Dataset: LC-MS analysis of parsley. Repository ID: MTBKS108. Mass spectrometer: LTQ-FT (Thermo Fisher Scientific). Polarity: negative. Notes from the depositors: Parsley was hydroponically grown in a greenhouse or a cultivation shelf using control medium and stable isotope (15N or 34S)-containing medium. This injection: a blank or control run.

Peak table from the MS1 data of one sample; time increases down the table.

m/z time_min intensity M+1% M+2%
576.3253 103.27 2.3e3 - -
501.2016 103.27 2.0e3 - -
825.5237 103.27 1.9e3 - -
368.5038 103.27 1.7e3 - -
425.2769 103.27 1.2e3 - -
515.2361 103.27 9.9e2 - -
413.2496 103.27 9.3e2 - -
679.5010 103.27 9.2e2 - -
724.5216 103.27 8.4e2 - -
540.3222 103.31 1.6e3 - -
525.2026 103.31 1.3e3 - -
460.6202 103.36 1.5e3 - -
584.3571 103.36 1.4e3 - -
527.0737 103.36 1.2e3 - -
480.2804 103.36 9.5e2 - -
455.2757 103.40 2.2e3 - -
368.4978 103.40 2.2e3 - -
498.3473 103.40 2.0e3 - -
442.2839 103.40 1.8e3 - -
425.1901 103.40 1.4e3 - -
736.5588 103.40 1.3e3 - -
546.2775 103.40 1.2e3 - -
447.2974 103.40 1.1e3 - -
532.2525 103.40 1.0e3 - -
452.2328 103.40 1.0e3 - -
439.2571 103.40 8.7e2 - -
545.2930 103.40 8.2e2 - -
1104.7369 103.45 1.9e3 - -
566.3463 103.45 1.2e3 - -
547.2721 103.45 1.2e3 - -
887.6079 103.45 1.2e3 - -
635.2880 103.49 2.1e3 - -
716.6135 103.49 1.7e3 - -
534.1280 103.49 1.5e3 - -
783.5493 103.49 1.5e3 - -
447.2442 103.49 1.2e3 - -
537.2330 103.49 1.2e3 - -
528.2944 103.49 1.1e3 - -
595.2385 103.49 1.1e3 - -
725.5152 103.49 9.3e2 - -
496.3448 103.53 2.2e3 - -
412.2377 103.53 1.5e3 - -
513.2273 103.53 1.5e3 - -
999.8658 103.53 1.3e3 - -
542.1605 103.53 1.1e3 - -
705.5078 103.53 1.0e3 - -
517.2064 103.53 9.8e2 - -
470.2969 103.53 6.8e2 - -
706.5872 103.58 1.9e3 - -
442.2845 103.58 1.9e3 - -
604.2483 103.58 1.4e3 - -
957.1305 103.58 1.2e3 - -
430.2153 103.58 1.1e3 - -
443.2348 103.62 2.1e3 - -
921.2039 103.62 2.0e3 - -
506.3793 103.62 1.8e3 - -
345.4599 103.62 1.7e3 - -
368.4872 103.62 1.6e3 - -
325.1368 103.62 1.4e3 - -
394.8106 103.62 1.0e3 - -
734.5516 103.62 9.7e2 - -
311.1688 103.62 8.5e2 - -
517.2802 103.62 7.7e2 - -
753.5484 103.67 1.8e3 - -
409.2628 103.67 1.3e3 - -
1000.8691 103.67 1.3e3 - -
520.2628 103.67 1.2e3 - -
589.2470 103.67 1.0e3 - -
704.5523 103.67 8.5e2 - -
576.3249 103.71 2.5e3 - -
660.3102 103.71 2.1e3 - -
452.2954 103.71 1.4e3 - -
382.2633 103.71 1.2e3 - -
504.2138 103.71 1.1e3 - -
1085.8262 103.71 9.9e2 - -
758.5006 103.71 9.8e2 - -
571.3450 103.71 9.6e2 - -
963.5444 103.75 1.5e3 - -
767.4420 103.75 1.3e3 - -
542.3012 103.75 1.2e3 - -
682.5468 103.80 2.1e3 - -
921.2264 103.80 2.1e3 - -
512.9609 103.80 1.7e3 - -
528.3035 103.80 1.5e3 - -
545.2786 103.80 1.2e3 - -
523.3681 103.80 1.1e3 - -
565.6151 103.80 9.8e2 - -
756.5697 103.84 1.4e3 - -
711.4895 103.84 8.3e2 - -
506.3792 103.88 1.9e3 - -
545.2857 103.88 1.7e3 - -
509.2798 103.93 1.7e3 - -
430.2483 103.93 1.5e3 - -
473.2838 103.93 1.3e3 - -
723.5187 103.97 2.5e3 - -
960.9682 103.97 1.4e3 - -
677.5686 103.97 1.3e3 - -
430.2167 103.97 1.2e3 - -
497.3546 103.97 1.1e3 - -
297.2434 103.97 9.9e2 - -
379.2445 103.97 9.2e2 - -
712.5405 104.02 1.7e3 - -
582.3328 104.02 1.6e3 - -
522.2632 104.02 1.2e3 - -
546.2776 104.02 1.2e3 - -
777.4696 104.02 1.1e3 - -
523.3322 104.02 1.1e3 - -
707.5351 104.02 8.3e2 - -
520.3422 104.06 2.0e3 - -
444.2629 104.06 1.6e3 - -
596.3843 104.06 1.6e3 - -
945.5768 104.06 1.4e3 - -
408.2689 104.06 1.4e3 - -
579.2247 104.06 1.3e3 - -
806.5152 104.06 1.2e3 - -
518.9654 104.06 1.1e3 - -
715.5371 104.06 1.0e3 - -
576.3247 104.11 2.1e3 - -
1104.7483 104.11 1.4e3 - -
803.5025 104.11 9.7e2 - -
265.1508 104.11 8.8e2 - -
661.3316 104.11 8.4e2 - -
502.5041 104.15 2.4e3 - -
345.4720 104.15 2.1e3 - -
368.5052 104.15 1.8e3 - -
425.1930 104.15 1.6e3 - -
886.6128 104.15 1.5e3 88 -
325.1485 104.15 1.5e3 - -
323.1067 104.15 1.4e3 - -
748.5497 104.15 1.4e3 - -
394.8232 104.15 1.3e3 - -
669.4630 104.15 1.1e3 - -
584.3551 104.15 1.1e3 - -
263.2175 104.15 1.1e3 - -
480.9216 104.15 9.6e2 - -
1082.7703 104.15 7.8e2 - -
762.6012 104.19 2.4e3 - -
380.9769 104.19 1.7e3 - -
641.5739 104.19 1.6e3 - -
543.3140 104.19 1.0e3 - -
564.2830 104.19 1.0e3 - -
447.2974 104.19 9.3e2 - -
496.3139 104.23 1.8e3 - -
614.1746 104.23 1.8e3 - -
611.6077 104.23 1.3e3 - -
807.6331 104.23 1.3e3 - -
755.5090 104.23 1.3e3 - -
444.2639 104.23 1.2e3 - -
671.4421 104.23 1.2e3 - -
508.1994 104.23 1.2e3 - -
557.3107 104.23 1.2e3 - -
469.2857 104.23 1.1e3 - -
555.3136 104.28 2.5e3 - -
576.3253 104.28 1.9e3 - -
510.1878 104.28 1.7e3 - -
627.4343 104.28 1.4e3 - -
594.9639 104.28 1.4e3 - -
829.5483 104.28 1.2e3 - -
470.2978 104.28 9.7e2 - -
467.3158 104.28 9.4e2 - -
702.5622 104.28 8.8e2 - -
703.5748 104.28 7.8e2 - -
678.5354 104.32 1.7e3 - -
674.3625 104.32 1.6e3 47 -
758.5015 104.32 1.4e3 - -
921.2267 104.32 1.4e3 - -
833.5443 104.32 1.3e3 - -
453.2643 104.32 1.2e3 - -
516.8509 104.32 1.0e3 - -
460.6209 104.37 1.0e3 - -
999.8677 104.37 1.0e3 - -
641.4125 104.37 8.7e2 - -
743.5265 104.41 1.3e3 - -
653.2981 104.41 1.2e3 - -
912.6294 104.41 1.1e3 - -
430.2156 104.41 1.1e3 - -
732.6003 104.41 9.9e2 - -
509.3259 104.41 9.8e2 - -
481.9963 104.41 8.1e2 - -
442.2845 104.45 2.4e3 - -
691.5295 104.45 2.0e3 - -
383.2570 104.45 1.9e3 - -
1094.9353 104.45 1.8e3 - -
502.4857 104.45 1.7e3 - -
345.4627 104.45 1.6e3 - -
368.4913 104.45 1.5e3 - -
394.8135 104.45 1.4e3 - -
325.1403 104.45 1.4e3 - -
825.5890 104.45 1.3e3 - -
545.2930 104.45 1.1e3 - -
694.9564 104.45 9.4e2 - -
705.5092 104.45 9.4e2 - -
472.2777 104.50 1.3e3 - -
547.2723 104.50 1.3e3 - -
330.9800 104.50 1.3e3 - -
725.5148 104.50 9.8e2 - -
498.3478 104.54 2.3e3 - -
564.2819 104.54 9.6e2 - -
759.5118 104.54 8.0e2 - -
584.3566 104.59 1.9e3 - -
678.5358 104.59 1.9e3 - -
452.2958 104.59 1.4e3 - -
514.3064 104.59 1.2e3 - -
990.8408 104.59 1.0e3 - -
403.2524 104.59 1.0e3 - -
661.3417 104.59 9.5e2 - -
501.2118 104.59 8.9e2 - -
742.5343 104.59 7.6e2 - -
647.3430 104.63 2.2e3 - -
523.3694 104.63 1.6e3 - -
545.2858 104.68 1.6e3 - -
724.5226 104.68 1.4e3 - -
517.4713 104.68 9.7e2 - -
1144.9338 104.68 9.5e2 - -
677.5134 104.68 9.3e2 - -
503.1990 104.68 8.5e2 - -
789.5984 104.72 2.5e3 - -
577.2285 104.72 2.2e3 - -
502.4782 104.72 1.8e3 - -
601.3408 104.72 1.5e3 - -
566.3465 104.72 1.5e3 - -
543.3135 104.72 1.3e3 - -
425.1729 104.72 1.1e3 - -
842.1183 104.72 1.1e3 - -
413.2501 104.72 9.9e2 - -
280.9831 104.72 8.8e2 - -
679.5116 104.72 8.4e2 - -
485.2833 104.77 2.3e3 - -
687.5612 104.77 1.9e3 - -
921.2040 104.77 1.7e3 - -
777.4716 104.77 1.2e3 - -
520.2594 104.77 1.1e3 - -
707.5248 104.77 8.5e2 - -
492.1273 104.77 7.9e2 - -
895.6389 104.77 7.8e2 - -
325.1352 104.81 1.2e3 - -
705.5094 104.81 7.6e2 - -
678.5739 104.81 7.3e2 - -
679.5319 104.86 2.2e3 - -
755.5665 104.86 1.9e3 - -
448.1879 104.86 1.9e3 - -
779.5911 104.86 1.7e3 - -
811.5373 104.86 1.2e3 - -
470.2177 104.86 8.6e2 - -
498.2932 104.90 2.0e3 - -
584.3580 104.90 1.8e3 - -
576.3258 104.90 1.6e3 - -
502.4850 104.90 1.4e3 - -
767.4412 104.90 1.3e3 - -
405.2865 104.90 1.1e3 - -
748.5497 104.90 1.1e3 - -
766.4391 104.90 1.0e3 - -
957.1331 104.90 9.4e2 - -
425.1819 104.90 8.8e2 - -
867.6002 104.90 8.4e2 - -
325.1428 104.90 7.2e2 - -
498.3418 104.90 6.8e2 - -
693.5450 104.95 1.7e3 - -
682.5571 104.95 1.4e3 - -
715.5926 104.95 1.1e3 - -
469.2860 104.95 1.0e3 - -
720.5728 104.95 1.0e3 - -
687.5483 104.95 9.6e2 - -
460.6291 104.99 1.2e3 - -
626.6498 105.19 2.1e3 - -
352.8535 105.19 1.9e3 - -
586.7079 105.19 1.1e3 - -
562.5158 105.23 2.5e3 - -
480.1728 105.23 2.5e3 - -
658.6370 105.23 2.4e3 - -
398.7592 105.23 2.4e3 - -
516.2339 105.23 2.3e3 - -
960.9698 105.23 2.2e3 - -
844.5839 105.23 2.1e3 139 -
841.1338 105.23 2.1e3 - -
450.7899 105.23 2.1e3 - -
472.7604 105.23 2.0e3 - -
499.7793 105.23 2.0e3 - -
480.8148 105.23 1.9e3 - -
749.4299 105.23 1.9e3 - -
449.3818 105.23 1.9e3 - -
963.5446 105.23 1.7e3 - -
527.0752 105.23 1.6e3 - -
218.8682 105.23 1.6e3 - -
517.5962 105.23 1.6e3 - -
564.2806 105.23 1.5e3 - -
481.5660 105.23 1.4e3 - -
745.5458 105.23 1.4e3 - -
659.6021 105.23 1.3e3 - -
146.9385 105.23 1.1e3 - -
1129.4233 105.27 2.4e3 - -
671.9682 105.27 2.3e3 - -
674.4882 105.27 2.2e3 - -
561.6375 105.27 2.0e3 - -
519.9653 105.27 2.0e3 - -
448.2617 105.27 1.9e3 - -
325.1571 105.27 1.9e3 - -
502.5087 105.27 1.9e3 - -
921.2534 105.27 1.8e3 - -
451.0726 105.27 1.6e3 - -
564.7237 105.27 1.6e3 - -
516.7283 105.27 1.5e3 - -
611.6085 105.27 1.5e3 - -
491.8821 105.27 1.3e3 - -
345.4729 105.27 1.0e3 - -
552.7489 105.31 2.5e3 - -
1105.4749 105.31 2.0e3 - -
307.8557 105.31 1.7e3 - -
921.2322 105.31 1.4e3 - -
317.8638 105.31 1.3e3 - -
394.8221 105.31 1.1e3 - -
570.7138 105.31 9.3e2 - -
235.9257 105.35 9.5e2 - -
716.6438 105.35 9.1e2 - -
345.4745 105.40 8.6e2 - -
394.8278 105.40 7.1e2 - -
552.7419 105.50 1.8e3 - -
789.6245 105.50 1.8e3 - -
345.4681 105.50 1.3e3 - -
425.1925 105.50 1.0e3 - -
317.8641 105.55 6.8e2 - -
235.9262 105.86 8.6e2 - -
614.1810 105.97 1.7e3 - -
552.7570 105.97 1.2e3 - -
614.1724 105.97 1.2e3 - -
337.8620 106.02 8.0e2 - -
789.6426 106.08 7.2e2 - -
614.1508 106.21 1.1e3 - -
690.9175 106.21 9.8e2 - -
552.7369 106.21 9.6e2 - -
690.9238 106.73 8.7e2 - -
